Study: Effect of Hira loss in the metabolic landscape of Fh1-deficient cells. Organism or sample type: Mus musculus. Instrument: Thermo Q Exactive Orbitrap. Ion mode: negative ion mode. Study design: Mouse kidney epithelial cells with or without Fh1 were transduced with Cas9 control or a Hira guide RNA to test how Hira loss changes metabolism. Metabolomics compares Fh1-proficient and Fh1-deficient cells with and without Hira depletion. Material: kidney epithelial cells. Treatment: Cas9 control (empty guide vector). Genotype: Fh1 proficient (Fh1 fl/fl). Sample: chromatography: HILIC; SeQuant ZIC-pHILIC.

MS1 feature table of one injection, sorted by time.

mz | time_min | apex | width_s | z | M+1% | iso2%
111.045 | 2.59 | 3.3e5 | 5 | - | - | -
151.040 | 2.59 | 3.1e5 | 7 | - | - | -
132.868 | 2.59 | 2.9e5 | 6 | - | - | -
79.955 | 2.59 | 2.0e5 | 5 | - | - | -
180.034 | 2.59 | 1.7e5 | 5 | - | - | -
159.103 | 2.59 | 1.5e5 | 8 | - | - | -
145.087 | 2.59 | 1.4e5 | 5 | - | - | -
110.000 | 2.59 | 1.4e5 | 35 | - | - | -
223.109 | 2.59 | 1.3e5 | 13 | - | - | -
196.062 | 2.59 | 1.2e5 | 10 | - | - | -
99.009 | 2.59 | 1.1e5 | 20 | - | - | -
344.151 | 2.59 | 1.1e5 | 14 | - | - | -
298.130 | 2.59 | 1.1e5 | 6 | - | - | -
126.056 | 2.59 | 1.0e5 | 20 | - | - | -
85.029 | 2.61 | 8.6e5 | 7 | - | - | -
156.067 | 2.61 | 6.1e5 | 6 | - | - | -
187.061 | 2.61 | 4.4e5 | 47 | - | - | -
201.077 | 2.61 | 4.1e5 | 7 | - | - | -
187.109 | 2.61 | 3.0e5 | 5 | - | - | -
259.130 | 2.61 | 2.6e5 | 17 | - | - | -
125.036 | 2.61 | 2.5e5 | 5 | - | - | -
161.082 | 2.61 | 2.2e5 | 7 | - | - | -
125.900 | 2.61 | 2.2e5 | 7 | - | - | -
258.146 | 2.61 | 2.1e5 | 9 | - | - | -
99.045 | 2.61 | 2.0e5 | 5 | - | - | -
127.040 | 2.61 | 2.0e5 | 7 | - | - | -
167.852 | 2.61 | 1.8e5 | 37 | - | - | -
166.062 | 2.61 | 9.5e4 | 8 | - | - | -
187.098 | 2.61 | 8.8e4 | 16 | - | - | -
107.036 | 2.63 | 1.1e6 | 6 | - | - | -
137.036 | 2.63 | 5.7e5 | 5 | - | - | -
132.057 | 2.63 | 5.1e5 | 6 | - | - | -
357.049 | 2.63 | 3.1e5 | 6 | - | - | -
378.243 | 2.63 | 2.5e5 | 5 | - | - | -
122.036 | 2.63 | 1.9e5 | 6 | - | - | -
138.056 | 2.63 | 1.6e5 | 13 | - | - | -
92.026 | 2.63 | 1.5e5 | 16 | - | - | -
173.082 | 2.63 | 1.2e5 | 29 | - | - | -
167.054 | 2.63 | 1.1e5 | 56 | - | - | -
95.025 | 2.63 | 1.0e5 | 56 | - | - | -
141.056 | 2.63 | 9.1e4 | 20 | - | - | -
352.157 | 2.64 | 6.9e5 | 5 | - | - | -
133.992 | 2.64 | 6.5e5 | 6 | - | - | -
217.120 | 2.64 | 3.5e5 | 8 | - | - | -
136.041 | 2.64 | 2.1e5 | 7 | - | - | -
191.083 | 2.64 | 1.6e5 | 5 | - | - | -
145.014 | 2.64 | 1.5e5 | 9 | - | - | -
426.287 | 2.64 | 1.5e5 | 12 | - | - | -
150.056 | 2.66 | 8.2e5 | 6 | - | - | -
201.088 | 2.66 | 4.2e5 | 7 | - | - | -
268.740 | 2.66 | 3.0e5 | 86 | - | - | -
158.046 | 2.66 | 1.7e5 | 6 | - | - | -
350.018 | 2.66 | 1.7e5 | 6 | - | - | -
379.155 | 2.66 | 1.6e5 | 6 | - | - | -
194.046 | 2.66 | 1.5e5 | 5 | - | - | -
231.063 | 2.66 | 9.4e4 | 5 | - | - | -
297.110 | 2.68 | 3.3e5 | 6 | - | - | -
103.040 | 2.68 | 1.9e5 | 12 | - | - | -
267.092 | 2.68 | 1.2e5 | 6 | - | - | -
338.173 | 2.68 | 1.2e5 | 5 | - | - | -
159.030 | 2.70 | 3.2e5 | 41 | - | - | -
169.850 | 2.70 | 1.9e5 | 51 | - | - | -
126.953 | 2.72 | 1.3e5 | 8 | - | - | -
270.739 | 2.72 | 1.3e5 | 51 | - | - | -
241.051 | 2.72 | 8.8e4 | 8 | - | - | -
204.067 | 2.74 | 4.2e5 | 7 | - | - | -
266.741 | 2.74 | 3.0e5 | 81 | - | - | -
118.051 | 2.74 | 1.7e5 | 21 | - | - | -
189.041 | 2.74 | 1.5e5 | 67 | - | - | -
290.064 | 2.74 | 1.5e5 | 6 | - | - | -
356.111 | 2.74 | 1.3e5 | 6 | - | - | -
80.917 | 2.76 | 1.7e5 | 20 | - | - | -
112.041 | 2.76 | 1.6e5 | 49 | - | - | -
343.064 | 2.76 | 1.3e5 | 13 | - | - | -
355.099 | 2.76 | 1.0e5 | 41 | - | - | -
255.089 | 2.78 | 2.6e5 | 11 | - | - | -
154.948 | 2.78 | 1.0e5 | 14 | - | - | -
160.062 | 2.80 | 1.2e6 | 10 | 1 | 7 | -
172.958 | 2.80 | 6.4e5 | 31 | - | - | -
186.041 | 2.80 | 1.7e5 | 9 | - | - | -
125.900 | 2.80 | 1.4e5 | 31 | - | - | -
250.037 | 2.80 | 1.2e5 | 43 | - | - | -
107.934 | 2.80 | 1.0e5 | 40 | - | - | -
252.088 | 2.82 | 2.8e5 | 9 | - | - | -
128.942 | 2.82 | 1.5e5 | 9 | - | - | -
110.072 | 2.82 | 1.2e5 | 35 | - | - | -
111.020 | 2.86 | 9.0e5 | 3 | - | - | -
88.040 | 2.86 | 2.1e5 | 9 | - | - | -
445.202 | 2.86 | 1.2e5 | 9 | - | - | -
218.113 | 2.86 | 1.2e5 | 8 | - | - | -
133.051 | 2.86 | 1.1e5 | 13 | - | - | -
164.987 | 2.86 | 9.9e4 | 8 | - | - | -
179.035 | 2.88 | 1.0e6 | 8 | 1 | 9 | -
392.070 | 2.88 | 6.8e5 | 12 | 1 | 16 | -
107.050 | 2.88 | 2.9e5 | 9 | - | - | -
146.083 | 2.88 | 1.9e5 | 8 | - | - | -
86.025 | 2.88 | 1.7e5 | 38 | - | - | -
429.192 | 2.88 | 1.5e5 | 9 | - | - | -
318.029 | 2.88 | 1.3e5 | 8 | - | - | -
128.030 | 2.88 | 1.3e5 | 12 | - | - | -
358.119 | 2.88 | 1.1e5 | 10 | - | - | -
321.081 | 2.88 | 9.8e4 | 10 | - | - | -
219.102 | 2.88 | 8.7e4 | 13 | - | - | -
322.078 | 2.90 | 3.9e5 | 9 | - | - | -
105.936 | 2.90 | 2.0e5 | 52 | - | - | -
132.013 | 2.90 | 1.2e5 | 8 | - | - | -
254.081 | 2.90 | 9.1e4 | 9 | - | - | -
298.030 | 2.92 | 3.9e5 | 10 | 1 | 16 | 105
88.040 | 2.92 | 3.2e5 | 8 | - | - | -
400.055 | 2.92 | 1.8e5 | 10 | - | - | -
457.221 | 2.92 | 1.2e5 | 9 | - | - | -
356.103 | 2.92 | 1.0e5 | 10 | - | - | -
93.035 | 2.94 | 1.2e6 | 20 | - | - | -
103.999 | 2.94 | 9.3e5 | 23 | - | - | -
251.068 | 2.94 | 1.5e5 | 8 | - | - | -
456.237 | 2.94 | 9.1e4 | 10 | - | - | -
277.018 | 2.96 | 4.3e5 | 5 | - | - | -
178.816 | 2.96 | 9.2e4 | 49 | - | - | -
79.956 | 2.96 | 8.7e4 | 9 | - | - | -
180.034 | 2.97 | 4.3e5 | 13 | - | - | -
155.002 | 2.97 | 1.9e5 | 10 | - | - | -
80.917 | 2.97 | 1.9e5 | 7 | - | - | -
128.030 | 2.97 | 1.8e5 | 9 | - | - | -
175.062 | 2.97 | 1.6e5 | 10 | - | - | -
144.030 | 2.99 | 2.6e5 | 9 | - | - | -
103.999 | 3.01 | 1.1e6 | 22 | - | - | -
110.976 | 3.01 | 8.3e5 | 6 | - | - | -
206.047 | 3.01 | 2.4e5 | 56 | - | - | -
249.064 | 3.01 | 1.4e5 | 7 | - | - | -
377.143 | 3.03 | 2.6e5 | 80 | - | - | -
129.020 | 3.03 | 2.3e5 | 33 | - | - | -
180.042 | 3.03 | 2.0e5 | 12 | - | - | -
203.104 | 3.05 | 1.8e5 | 13 | - | - | -
146.046 | 3.07 | 8.1e5 | 7 | - | - | -
196.073 | 3.07 | 3.7e5 | 9 | - | - | -
128.030 | 3.07 | 2.8e5 | 16 | - | - | -
144.067 | 3.09 | 3.4e5 | 9 | - | - | -
110.958 | 3.09 | 2.1e5 | 8 | - | - | -
364.038 | 3.09 | 1.2e5 | 9 | - | - | -
79.956 | 3.09 | 1.2e5 | 14 | - | - | -
73.029 | 3.11 | 4.3e5 | 19 | - | - | -
339.984 | 3.13 | 1.4e5 | 8 | - | - | -
134.047 | 3.13 | 1.2e5 | 17 | - | - | -
288.090 | 3.13 | 9.7e4 | 8 | - | - | -
216.088 | 3.15 | 2.6e5 | 17 | - | - | -
142.051 | 3.17 | 2.8e5 | 14 | - | - | -
288.121 | 3.17 | 1.0e5 | 10 | - | - | -
222.765 | 3.17 | 9.3e4 | 30 | - | - | -
194.046 | 3.19 | 1.3e5 | 10 | - | - | -
150.017 | 3.21 | 1.9e5 | 31 | - | - | -
190.037 | 3.21 | 1.7e5 | 13 | - | - | -
196.029 | 3.25 | 4.0e5 | 10 | - | - | -
199.073 | 3.25 | 1.5e5 | 10 | - | - | -
84.951 | 3.27 | 3.9e5 | 8 | - | - | -
256.920 | 3.27 | 1.7e5 | 7 | - | - | -
202.073 | 3.27 | 8.8e4 | 10 | - | - | -
317.079 | 3.28 | 1.8e5 | 27 | - | - | -
258.080 | 3.28 | 1.2e5 | 8 | - | - | -
125.900 | 3.28 | 1.0e5 | 10 | - | - | -
279.069 | 3.32 | 1.8e5 | 10 | - | - | -
219.187 | 3.32 | 9.4e4 | 12 | - | - | -
171.020 | 3.34 | 8.6e4 | 49 | - | - | -
89.002 | 3.36 | 2.5e5 | 6 | - | - | -
147.045 | 3.36 | 2.4e5 | 7 | - | - | -
89.046 | 3.36 | 2.2e5 | 10 | - | - | -
264.161 | 3.36 | 9.0e4 | 18 | - | - | -
114.025 | 3.38 | 1.6e5 | 10 | - | - | -
510.247 | 3.38 | 1.2e5 | 6 | - | - | -
121.041 | 3.38 | 1.0e5 | 24 | - | - | -
122.033 | 3.38 | 9.8e4 | 13 | - | - | -
115.021 | 3.40 | 4.9e5 | 13 | - | - | -
194.906 | 3.40 | 4.8e5 | 50 | - | - | -
252.885 | 3.40 | 2.4e5 | 17 | - | - | -
379.979 | 3.40 | 2.3e5 | 48 | - | - | -
271.976 | 3.40 | 1.7e5 | 8 | - | - | -
172.993 | 3.40 | 1.2e5 | 49 | - | - | -
365.968 | 3.40 | 1.1e5 | 3 | - | - | -
411.091 | 3.40 | 9.5e4 | 8 | - | - | -
120.046 | 3.40 | 9.2e4 | 17 | - | - | -
269.980 | 3.42 | 4.6e5 | 9 | - | - | -
287.990 | 3.42 | 4.1e5 | 9 | - | - | -
229.072 | 3.42 | 3.2e5 | 23 | - | - | -
217.053 | 3.42 | 2.8e5 | 9 | - | - | -
366.964 | 3.42 | 2.7e5 | 10 | - | - | -
348.954 | 3.42 | 2.5e5 | 9 | - | - | -
164.063 | 3.42 | 2.1e5 | 8 | - | - | -
125.900 | 3.42 | 1.3e5 | 15 | - | - | -
275.093 | 3.42 | 1.2e5 | 16 | - | - | -
260.130 | 3.42 | 1.1e5 | 7 | - | - | -
221.013 | 3.44 | 1.1e6 | 7 | - | - | -
164.064 | 3.44 | 5.2e5 | 3 | - | - | -
192.998 | 3.44 | 4.1e5 | 13 | - | - | -
128.031 | 3.44 | 3.7e5 | 29 | - | - | -
164.036 | 3.44 | 3.3e5 | 14 | - | - | -
80.917 | 3.44 | 2.8e5 | 43 | - | - | -
211.009 | 3.44 | 1.9e5 | 13 | - | - | -
133.032 | 3.44 | 1.7e5 | 10 | - | - | -
125.900 | 3.44 | 1.5e5 | 7 | - | - | -
164.083 | 3.44 | 1.4e5 | 14 | - | - | -
148.041 | 3.44 | 1.3e5 | 34 | - | - | -
270.099 | 3.44 | 1.1e5 | 18 | - | - | -
180.067 | 3.44 | 1.1e5 | 6 | - | - | -
93.035 | 3.46 | 1.2e6 | 28 | - | - | -
222.045 | 3.46 | 6.0e5 | 9 | - | - | -
235.073 | 3.46 | 3.6e5 | 7 | - | - | -
343.064 | 3.46 | 2.6e5 | 12 | - | - | -
296.115 | 3.46 | 2.5e5 | 14 | - | - | -
187.073 | 3.46 | 2.5e5 | 15 | - | - | -
192.067 | 3.46 | 2.2e5 | 7 | - | - | -
358.078 | 3.46 | 2.1e5 | 7 | - | - | -
322.041 | 3.46 | 2.1e5 | 8 | - | - | -
78.919 | 3.46 | 1.9e5 | 71 | - | - | -
244.064 | 3.46 | 1.9e5 | 14 | - | - | -
71.014 | 3.46 | 1.7e5 | 28 | - | - | -
289.987 | 3.46 | 1.7e5 | 9 | - | - | -
313.932 | 3.46 | 1.6e5 | 8 | - | - | -
272.973 | 3.46 | 1.2e5 | 7 | - | - | -
204.064 | 3.46 | 1.1e5 | 8 | - | - | -
125.097 | 3.46 | 1.1e5 | 32 | - | - | -
479.222 | 3.46 | 1.1e5 | 12 | - | - | -
550.213 | 3.46 | 1.0e5 | 8 | - | - | -
210.932 | 3.46 | 1.0e5 | 8 | - | - | -
290.984 | 3.46 | 1.0e5 | 7 | - | - | -
255.088 | 3.46 | 9.9e4 | 22 | - | - | -
138.020 | 3.48 | 8.5e5 | 35 | - | - | -
136.992 | 3.48 | 7.4e5 | 21 | - | - | -
265.149 | 3.48 | 6.8e5 | 14 | 1 | 12 | -
184.062 | 3.48 | 6.7e5 | 71 | 1 | 13 | -
375.160 | 3.48 | 5.1e5 | 9 | - | - | -
215.057 | 3.48 | 5.0e5 | 50 | - | - | -
351.133 | 3.48 | 4.9e5 | 8 | - | - | -
315.097 | 3.48 | 3.7e5 | 13 | - | - | -
303.000 | 3.48 | 3.1e5 | 22 | 1 | 21 | -
386.183 | 3.48 | 3.1e5 | 14 | - | - | -
233.084 | 3.48 | 3.0e5 | 8 | - | - | -
115.921 | 3.48 | 3.0e5 | 7 | - | - | -
310.130 | 3.48 | 2.5e5 | 21 | - | - | -
203.068 | 3.48 | 2.5e5 | 10 | - | - | -
461.161 | 3.48 | 2.4e5 | 13 | - | - | -
254.883 | 3.48 | 2.3e5 | 43 | - | - | -
303.998 | 3.48 | 2.1e5 | 44 | - | - | -
342.135 | 3.48 | 2.0e5 | 20 | - | - | -
189.058 | 3.48 | 2.0e5 | 8 | - | - | -
232.925 | 3.48 | 1.9e5 | 7 | - | - | -
208.935 | 3.48 | 1.9e5 | 7 | - | - | -
353.116 | 3.48 | 1.8e5 | 7 | - | - | -
383.078 | 3.48 | 1.8e5 | 10 | - | - | -
263.024 | 3.48 | 1.7e5 | 7 | - | - | -
194.119 | 3.48 | 1.7e5 | 15 | - | - | -
419.012 | 3.48 | 1.6e5 | 17 | - | - | -
201.058 | 3.48 | 1.5e5 | 7 | - | - | -
170.102 | 3.48 | 1.5e5 | 12 | - | - | -
306.077 | 3.48 | 1.4e5 | 20 | - | - | -
260.060 | 3.48 | 1.4e5 | 7 | - | - | -
449.179 | 3.48 | 1.3e5 | 8 | - | - | -
307.167 | 3.48 | 1.3e5 | 16 | - | - | -
259.083 | 3.48 | 1.3e5 | 23 | - | - | -
294.180 | 3.48 | 1.3e5 | 22 | - | - | -
416.015 | 3.48 | 1.2e5 | 6 | - | - | -
280.079 | 3.48 | 1.1e5 | 9 | - | - | -
299.114 | 3.48 | 1.1e5 | 7 | - | - | -
317.125 | 3.48 | 1.1e5 | 9 | - | - | -
196.098 | 3.48 | 1.0e5 | 15 | - | - | -
272.884 | 3.48 | 1.0e5 | 35 | - | - | -
382.207 | 3.48 | 1.0e5 | 14 | - | - | -
336.899 | 3.48 | 9.8e4 | 19 | - | - | -
292.141 | 3.48 | 9.7e4 | 8 | - | - | -
314.141 | 3.48 | 9.2e4 | 14 | - | - | -
119.050 | 3.48 | 8.8e4 | 6 | - | - | -
408.142 | 3.50 | 5.6e5 | 8 | 1 | 24 | -
269.104 | 3.50 | 4.0e5 | 16 | - | - | -
80.965 | 3.50 | 3.1e5 | 28 | - | - | -
165.069 | 3.50 | 2.7e5 | 9 | - | - | -
238.128 | 3.50 | 2.7e5 | 18 | - | - | -
324.987 | 3.50 | 2.3e5 | 9 | - | - | -
201.088 | 3.50 | 2.2e5 | 7 | - | - | -
216.088 | 3.50 | 1.6e5 | 14 | - | - | -
118.051 | 3.50 | 1.6e5 | 17 | - | - | -
325.157 | 3.50 | 1.5e5 | 14 | - | - | -
230.115 | 3.50 | 1.4e5 | 13 | - | - | -
210.077 | 3.50 | 1.3e5 | 23 | - | - | -
126.905 | 3.50 | 1.2e5 | 13 | - | - | -
155.108 | 3.50 | 1.2e5 | 28 | - | - | -
173.093 | 3.50 | 1.2e5 | 7 | - | - | -
204.088 | 3.50 | 1.1e5 | 15 | - | - | -
418.188 | 3.50 | 1.1e5 | 10 | - | - | -
178.844 | 3.50 | 1.1e5 | 7 | - | - | -
167.054 | 3.50 | 1.0e5 | 18 | - | - | -
297.154 | 3.50 | 9.4e4 | 10 | - | - | -
341.081 | 3.50 | 9.0e4 | 5 | - | - | -
344.151 | 3.50 | 8.8e4 | 16 | - | - | -
306.059 | 3.52 | 9.5e5 | 10 | 1 | 12 | -
111.020 | 3.52 | 2.9e5 | 9 | - | - | -
229.083 | 3.52 | 2.3e5 | 10 | - | - | -
279.040 | 3.52 | 1.3e5 | 7 | - | - | -
242.104 | 3.52 | 1.2e5 | 14 | - | - | -
244.120 | 3.52 | 1.2e5 | 14 | - | - | -
137.987 | 3.52 | 9.4e4 | 16 | - | - | -
110.976 | 3.52 | 8.6e4 | 16 | - | - | -
372.106 | 3.53 | 1.2e6 | 10 | 1 | 14 | -
243.063 | 3.53 | 4.4e5 | 9 | - | - | -
103.040 | 3.53 | 2.7e5 | 13 | - | - | -
240.088 | 3.53 | 2.6e5 | 23 | - | - | -
322.989 | 3.53 | 2.5e5 | 9 | - | - | -
223.040 | 3.53 | 2.2e5 | 13 | - | - | -
312.973 | 3.53 | 9.6e4 | 25 | - | - | -
135.067 | 3.55 | 9.2e5 | 9 | - | - | -
128.031 | 3.55 | 3.1e5 | 13 | - | - | -
374.121 | 3.55 | 1.7e5 | 8 | - | - | -
201.041 | 3.55 | 1.1e5 | 21 | - | - | -
245.067 | 3.55 | 1.0e5 | 8 | - | - | -
390.117 | 3.55 | 9.0e4 | 8 | - | - | -
239.040 | 3.57 | 1.6e5 | 8 | - | - | -
308.074 | 3.57 | 1.3e5 | 7 | - | - | -
342.087 | 3.57 | 9.4e4 | 8 | - | - | -
107.934 | 3.57 | 8.9e4 | 21 | - | - | -
172.001 | 3.57 | 8.7e4 | 23 | - | - | -
91.040 | 3.59 | 5.3e5 | 17 | - | - | -
245.078 | 3.59 | 1.1e5 | 9 | - | - | -
156.964 | 3.61 | 3.7e5 | 9 | - | - | -
320.012 | 3.61 | 1.0e5 | 15 | - | - | -
264.743 | 3.63 | 1.6e5 | 28 | - | - | -
80.965 | 3.65 | 2.8e5 | 10 | - | - | -
93.035 | 3.67 | 1.1e6 | 9 | - | - | -
257.078 | 3.67 | 3.8e5 | 43 | 1 | 13 | -
223.134 | 3.67 | 9.4e4 | 20 | - | - | -
268.946 | 3.69 | 3.8e5 | 8 | - | - | -
346.924 | 3.69 | 1.2e5 | 7 | - | - | -
79.956 | 3.69 | 1.1e5 | 10 | - | - | -
128.031 | 3.71 | 3.5e5 | 15 | - | - | -
119.035 | 3.71 | 2.6e5 | 27 | - | - | -
156.989 | 3.71 | 1.6e5 | 9 | - | - | -
125.900 | 3.71 | 1.1e5 | 19 | - | - | -
235.040 | 3.71 | 9.3e4 | 14 | - | - | -
166.047 | 3.71 | 9.1e4 | 12 | - | - | -
135.031 | 3.73 | 2.2e5 | 9 | - | - | -
105.936 | 3.73 | 1.6e5 | 32 | - | - | -
219.164 | 3.73 | 9.1e4 | 10 | - | - | -
73.029 | 3.77 | 3.8e5 | 36 | - | - | -
356.172 | 3.79 | 1.1e5 | 13 | - | - | -
106.041 | 3.79 | 8.8e4 | 9 | - | - | -
273.077 | 3.83 | 5.8e5 | 10 | 1 | 8 | -
226.084 | 3.83 | 1.1e5 | 15 | - | - | -
167.054 | 3.83 | 1.1e5 | 14 | - | - | -
125.901 | 3.83 | 1.0e5 | 10 | - | - | -
222.765 | 3.83 | 9.0e4 | 19 | - | - | -
300.121 | 3.83 | 8.6e4 | 8 | - | - | -
444.200 | 3.84 | 7.2e5 | 14 | 1 | 21 | -
152.003 | 3.84 | 1.9e5 | 13 | - | - | -
193.072 | 3.84 | 1.6e5 | 13 | - | - | -
137.025 | 3.84 | 1.3e5 | 12 | - | - | -
237.951 | 3.84 | 8.6e4 | 12 | - | - | -
235.954 | 3.86 | 1.1e6 | 15 | - | - | -
313.932 | 3.86 | 4.8e5 | 14 | - | - | -
236.954 | 3.86 | 1.4e5 | 13 | - | - | -
130.051 | 3.86 | 1.1e5 | 14 | - | - | -
449.179 | 3.88 | 1.8e5 | 13 | - | - | -
213.013 | 3.90 | 5.3e5 | 15 | - | - | -
130.080 | 3.90 | 1.7e5 | 9 | - | - | -
191.031 | 3.92 | 3.3e5 | 10 | - | - | -
163.062 | 3.92 | 2.5e5 | 52 | - | - | -
247.094 | 3.92 | 1.8e5 | 13 | - | - | -
249.171 | 3.92 | 1.4e5 | 7 | - | - | -
215.093 | 3.92 | 1.4e5 | 6 | - | - | -
130.126 | 3.92 | 1.2e5 | 8 | - | - | -
194.083 | 3.92 | 9.2e4 | 12 | - | - | -
130.091 | 3.94 | 5.5e5 | 9 | - | - | -
280.079 | 3.94 | 5.1e5 | 10 | - | - | -
280.064 | 3.94 | 1.5e5 | 16 | - | - | -
491.152 | 3.94 | 8.7e4 | 12 | - | - | -
129.033 | 3.96 | 9.4e5 | 8 | - | - | -
127.997 | 3.96 | 4.7e5 | 5 | - | - | -
328.156 | 3.96 | 4.0e5 | 10 | - | - | -
158.082 | 3.96 | 2.9e5 | 18 | - | - | -
113.061 | 3.96 | 2.0e5 | 144 | - | - | -
430.085 | 3.96 | 1.7e5 | 6 | - | - | -
461.161 | 3.96 | 1.7e5 | 9 | - | - | -
314.141 | 3.96 | 1.6e5 | 10 | - | - | -
327.110 | 3.96 | 1.2e5 | 5 | - | - | -
168.059 | 3.96 | 1.1e5 | 3 | - | - | -
701.237 | 3.96 | 1.0e5 | 15 | - | - | -
131.085 | 3.98 | 4.2e5 | 10 | - | - | -
282.099 | 3.98 | 2.6e5 | 80 | - | - | -
78.919 | 3.98 | 2.1e5 | 9 | - | - | -
133.087 | 3.98 | 1.1e5 | 22 | - | - | -
150.017 | 4.00 | 5.2e5 | 21 | - | - | -
490.149 | 4.00 | 3.6e5 | 15 | - | - | -
303.001 | 4.00 | 3.2e5 | 17 | 1 | 17 | -
144.111 | 4.00 | 2.1e5 | 310 | - | - | -
550.213 | 4.02 | 2.8e5 | 17 | - | - | -
135.971 | 4.02 | 2.8e5 | 181 | - | - | -
311.114 | 4.02 | 2.7e5 | 57 | - | - | -
510.247 | 4.02 | 2.0e5 | 15 | - | - | -
366.168 | 4.02 | 1.5e5 | 8 | - | - | -
299.008 | 4.02 | 1.4e5 | 9 | - | - | -
152.072 | 4.02 | 1.4e5 | 25 | - | - | -
177.092 | 4.02 | 1.4e5 | 16 | - | - | -
130.127 | 4.02 | 1.2e5 | 9 | - | - | -
129.033 | 4.04 | 1.1e6 | 8 | - | - | -
128.042 | 4.04 | 7.7e5 | 15 | - | - | -
